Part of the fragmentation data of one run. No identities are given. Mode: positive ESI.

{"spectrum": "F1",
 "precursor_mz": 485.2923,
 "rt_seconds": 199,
 "data": {"227.108": 40, "227.171": 35, "257.911": 33, "280.174": 32, "291.092": 36, "310.163": 34, "329.066": 35, "334.111": 40, "371.165": 32, "373.137": 35, "392.012": 33, "413.267": 40, "430.294": 43, "470.292": 100, "471.282": 42, "482.293": 40, "483.325": 52, "485.294": 36}}

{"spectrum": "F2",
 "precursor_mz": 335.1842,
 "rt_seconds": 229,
 "data": {"135.061": 6, "145.102": 6, "147.079": 5, "150.090": 5, "159.114": 7, "160.097": 7, "179.081": 7, "179.969": 5, "197.972": 9, "209.072": 7, "236.165": 6, "245.099": 6, "245.199": 6, "257.978": 10, "275.103": 7, "279.128": 6, "333.206": 8, "335.182": 100}}

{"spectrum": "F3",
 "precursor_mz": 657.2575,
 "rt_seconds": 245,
 "data": {"201.019": 16, "353.988": 11, "376.245": 10, "477.309": 10, "484.541": 11, "504.770": 13, "508.264": 10, "511.227": 10, "512.234": 18, "526.219": 12, "535.764": 12, "539.228": 18, "570.242": 14, "578.933": 10, "598.232": 13, "607.174": 10, "607.734": 10, "657.256": 100}}

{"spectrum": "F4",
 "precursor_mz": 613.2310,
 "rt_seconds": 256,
 "data": {"135.054": 5, "238.034": 6, "265.107": 5, "286.947": 5, "353.127": 5, "489.259": 6, "491.206": 9, "507.242": 6, "526.206": 5, "533.224": 6, "554.216": 14, "569.240": 6, "570.231": 7, "599.197": 6, "599.884": 6, "603.267": 5, "611.331": 8, "613.228": 100}}

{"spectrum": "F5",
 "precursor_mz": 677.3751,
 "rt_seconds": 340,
 "data": {"132.987": 2, "134.011": 3, "258.128": 2, "341.095": 3, "371.163": 3, "373.263": 2, "420.302": 3, "423.167": 3, "456.253": 3, "458.100": 2, "513.172": 2, "515.320": 12, "516.317": 5, "627.210": 3, "641.930": 3, "650.871": 3, "671.557": 3, "677.369": 100}}

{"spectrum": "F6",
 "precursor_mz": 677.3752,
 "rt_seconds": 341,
 "data": {"158.966": 2, "191.077": 1, "241.025": 2, "324.890": 2, "355.180": 1, "397.230": 1, "437.190": 1, "511.325": 1, "515.315": 16, "516.325": 2, "517.324": 2, "551.150": 2, "571.673": 2, "575.094": 2, "639.325": 1, "639.426": 2, "675.847": 2, "677.371": 100}}

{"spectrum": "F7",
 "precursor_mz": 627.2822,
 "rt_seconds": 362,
 "data": {"165.105": 8, "230.120": 7, "261.088": 7, "314.278": 11, "341.257": 7, "466.247": 7, "521.227": 7, "533.247": 10, "538.261": 10, "539.261": 7, "540.267": 16, "566.291": 8, "583.310": 9, "586.232": 8, "609.266": 18, "624.432": 7, "625.233": 16, "627.279": 100}}

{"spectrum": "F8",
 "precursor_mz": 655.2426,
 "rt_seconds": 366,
 "data": {"226.949": 3, "478.231": 3, "497.224": 3, "510.220": 4, "523.195": 6, "525.249": 3, "533.238": 3, "539.227": 6, "540.231": 5, "551.225": 8, "552.236": 3, "553.210": 7, "554.204": 3, "568.230": 14, "569.234": 9, "570.234": 3, "580.183": 3, "655.238": 100}}

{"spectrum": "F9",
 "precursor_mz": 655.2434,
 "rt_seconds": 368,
 "data": {"523.196": 3, "524.208": 2, "524.222": 3, "525.211": 2, "536.196": 3, "539.233": 5, "540.229": 6, "541.230": 2, "551.232": 5, "552.226": 2, "553.204": 6, "554.212": 4, "568.228": 9, "569.235": 7, "580.183": 2, "595.225": 2, "611.245": 3, "655.240": 100}}

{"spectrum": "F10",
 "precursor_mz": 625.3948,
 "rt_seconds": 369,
 "data": {"109.100": 6, "135.008": 6, "175.148": 6, "272.156": 6, "285.173": 6, "366.915": 6, "373.725": 6, "424.901": 6, "461.181": 6, "497.322": 6, "501.262": 6, "511.852": 6, "535.254": 9, "582.694": 7, "585.340": 6, "622.343": 7, "623.199": 7, "625.388": 100}}

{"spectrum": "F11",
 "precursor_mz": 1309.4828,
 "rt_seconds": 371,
 "data": {"386.241": 4, "407.194": 5, "551.228": 8, "565.674": 4, "593.260": 4, "616.199": 4, "637.295": 4, "654.768": 4, "655.241": 100, "656.242": 47, "657.237": 21, "659.254": 4, "885.452": 4, "1010.538": 5, "1167.220": 4, "1181.947": 4, "1188.333": 5, "1243.279": 4}}

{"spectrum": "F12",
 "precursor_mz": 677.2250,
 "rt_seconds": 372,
 "data": {"136.123": 11, "363.386": 12, "395.096": 12, "401.188": 9, "469.813": 9, "520.158": 11, "536.196": 10, "551.234": 24, "552.228": 24, "573.212": 14, "575.000": 11, "622.732": 13, "630.790": 12, "637.019": 10, "638.227": 14, "655.234": 17, "675.218": 10, "677.219": 100}}

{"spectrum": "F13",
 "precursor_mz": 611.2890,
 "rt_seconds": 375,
 "data": {"383.213": 5, "454.877": 5, "456.853": 5, "465.230": 6, "478.228": 6, "479.240": 6, "504.865": 5, "522.302": 4, "537.249": 4, "538.258": 9, "539.257": 9, "550.289": 5, "552.274": 7, "564.207": 5, "567.297": 13, "568.297": 9, "605.930": 6, "611.288": 100}}

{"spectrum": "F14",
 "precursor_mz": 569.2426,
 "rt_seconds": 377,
 "data": {"226.949": 9, "241.059": 7, "243.087": 7, "252.091": 7, "318.220": 7, "481.227": 10, "510.210": 7, "525.206": 11, "525.242": 12, "526.214": 13, "527.262": 8, "541.259": 10, "552.225": 7, "554.216": 8, "555.216": 10, "567.251": 13, "567.320": 7, "569.237": 100}}

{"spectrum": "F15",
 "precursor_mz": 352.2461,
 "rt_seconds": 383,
 "data": {"131.085": 8, "133.988": 10, "159.114": 8, "176.084": 10, "241.192": 11, "250.104": 9, "254.232": 9, "261.216": 9, "282.905": 8, "287.075": 10, "289.089": 9, "299.881": 8, "313.288": 13, "331.302": 29, "332.300": 8, "336.250": 9, "350.182": 13, "352.245": 100}}

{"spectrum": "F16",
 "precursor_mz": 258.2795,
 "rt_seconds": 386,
 "data": {"97.103": 10, "109.102": 9, "134.075": 11, "137.072": 10, "149.051": 8, "157.117": 8, "178.985": 14, "179.073": 8, "187.984": 8, "216.928": 9, "218.934": 9, "219.094": 9, "234.937": 10, "244.144": 9, "251.179": 8, "256.268": 14, "256.301": 30, "258.280": 100}}

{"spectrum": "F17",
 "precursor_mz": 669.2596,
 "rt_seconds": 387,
 "data": {"461.234": 2, "518.190": 2, "523.199": 6, "524.200": 4, "524.235": 4, "533.216": 4, "539.228": 6, "540.235": 3, "541.242": 2, "551.228": 5, "552.235": 3, "553.206": 7, "554.211": 4, "568.235": 13, "569.232": 7, "595.221": 3, "625.260": 2, "669.257": 100}}

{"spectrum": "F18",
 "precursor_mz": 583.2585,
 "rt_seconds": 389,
 "data": {"276.157": 9, "421.240": 11, "437.199": 8, "451.218": 12, "465.058": 7, "475.246": 12, "477.276": 8, "495.278": 10, "503.243": 20, "504.251": 16, "511.226": 9, "521.256": 9, "539.265": 53, "540.268": 29, "541.268": 15, "581.249": 8, "581.366": 25, "583.259": 100}}

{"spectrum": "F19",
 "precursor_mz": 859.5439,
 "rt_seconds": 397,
 "data": {"175.949": 8, "226.949": 5, "295.078": 5, "515.322": 9, "516.382": 6, "529.788": 6, "569.248": 5, "585.402": 5, "658.280": 5, "711.355": 5, "774.813": 6, "807.245": 5, "819.876": 7, "856.592": 6, "859.536": 100}}

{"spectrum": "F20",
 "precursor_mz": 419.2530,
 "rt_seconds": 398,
 "data": {"156.029": 9, "158.034": 10, "165.089": 9, "221.146": 13, "261.007": 9, "285.099": 8, "287.156": 8, "288.916": 10, "311.204": 10, "322.191": 9, "331.147": 8, "333.132": 9, "394.146": 8, "400.254": 8, "404.139": 8, "416.759": 12, "417.173": 8, "419.248": 100}}

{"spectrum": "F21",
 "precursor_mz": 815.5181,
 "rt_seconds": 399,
 "data": {"164.923": 2, "226.955": 2, "248.203": 2, "274.944": 2, "285.257": 2, "287.142": 2, "537.014": 2, "597.595": 2, "654.563": 2, "672.466": 5, "673.458": 2, "729.406": 3, "774.758": 2, "801.251": 2, "801.437": 2, "812.378": 2, "813.395": 3, "815.511": 100}}

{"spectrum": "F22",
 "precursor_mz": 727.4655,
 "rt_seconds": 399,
 "data": {"135.052": 3, "151.013": 3, "243.109": 4, "350.898": 4, "353.236": 3, "377.188": 4, "433.220": 4, "485.335": 4, "486.831": 3, "505.204": 4, "601.304": 3, "603.839": 3, "636.259": 4, "670.840": 3, "676.497": 4, "706.839": 4, "725.406": 6, "727.457": 100}}

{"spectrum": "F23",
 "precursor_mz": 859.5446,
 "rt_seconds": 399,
 "data": {"133.983": 4, "239.101": 5, "276.163": 5, "282.142": 4, "286.155": 4, "323.074": 6, "328.109": 5, "343.883": 4, "358.311": 6, "455.170": 4, "475.320": 4, "528.245": 4, "706.739": 4, "747.904": 4, "773.415": 5, "789.978": 4, "791.881": 4, "859.535": 100}}

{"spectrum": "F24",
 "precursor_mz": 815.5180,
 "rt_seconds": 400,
 "data": {"134.089": 1, "175.142": 1, "204.142": 1, "226.953": 1, "243.945": 1, "295.099": 1, "358.316": 2, "453.304": 1, "517.098": 1, "548.812": 1, "672.476": 2, "689.350": 1, "701.168": 1, "759.231": 1, "789.352": 1, "811.566": 1, "813.127": 1, "815.511": 100}}

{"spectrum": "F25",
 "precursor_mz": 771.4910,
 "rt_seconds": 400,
 "data": {"127.046": 2, "159.064": 2, "177.092": 2, "234.989": 2, "258.157": 2, "391.197": 2, "426.116": 2, "469.938": 2, "507.269": 2, "509.145": 2, "511.181": 2, "581.249": 1, "731.557": 1, "746.425": 2, "768.473": 2, "768.561": 2, "769.383": 2, "771.486": 100}}

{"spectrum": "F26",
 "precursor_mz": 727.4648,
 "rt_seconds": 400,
 "data": {"157.130": 2, "226.946": 2, "288.145": 2, "344.076": 2, "367.258": 2, "382.670": 2, "435.224": 2, "478.459": 3, "509.311": 2, "534.219": 2, "583.666": 2, "589.262": 2, "607.793": 2, "620.777": 3, "636.837": 2, "680.863": 2, "724.153": 2, "727.461": 100}}

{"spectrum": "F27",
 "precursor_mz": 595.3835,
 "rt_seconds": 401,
 "data": {"149.094": 9, "163.999": 8, "183.096": 7, "200.104": 7, "254.146": 8, "282.116": 9, "321.238": 7, "400.805": 11, "418.167": 7, "419.254": 9, "419.759": 7, "424.331": 8, "453.206": 7, "453.312": 7, "491.255": 8, "582.330": 9, "593.875": 8, "595.381": 100}}

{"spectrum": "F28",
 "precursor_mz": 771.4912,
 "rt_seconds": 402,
 "data": {"209.002": 1, "226.950": 1, "376.164": 1, "391.224": 1, "407.185": 1, "428.165": 1, "430.966": 1, "622.205": 1, "643.767": 1, "652.279": 1, "654.379": 1, "672.243": 1, "685.385": 1, "705.100": 1, "757.373": 1, "767.525": 2, "768.515": 1, "771.485": 100}}

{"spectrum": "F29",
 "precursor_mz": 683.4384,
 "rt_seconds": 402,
 "data": {"226.964": 2, "254.127": 2, "287.142": 2, "296.122": 2, "327.061": 2, "348.178": 2, "375.204": 2, "376.253": 2, "505.240": 2, "539.406": 2, "565.219": 2, "608.819": 2, "619.737": 2, "624.954": 2, "663.340": 2, "674.821": 2, "681.417": 2, "683.433": 100}}

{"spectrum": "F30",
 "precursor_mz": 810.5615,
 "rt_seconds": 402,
 "data": {"107.046": 22, "151.091": 22, "152.108": 31, "183.098": 31, "210.128": 27, "247.201": 28, "248.202": 25, "252.025": 29, "329.073": 25, "339.280": 30, "348.252": 23, "510.227": 22, "583.242": 26, "716.316": 25, "807.460": 21, "808.666": 25, "810.550": 100}}

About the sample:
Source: Cyanobacteria
Instrument: maXis
Preparation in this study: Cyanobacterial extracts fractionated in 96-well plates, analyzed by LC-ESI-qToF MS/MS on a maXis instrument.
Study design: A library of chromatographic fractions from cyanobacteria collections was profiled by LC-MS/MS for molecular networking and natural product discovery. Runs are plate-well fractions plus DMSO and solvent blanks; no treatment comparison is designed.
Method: LC-ESI-qToF MS/MS, maXis
Study: Cyanobacteria
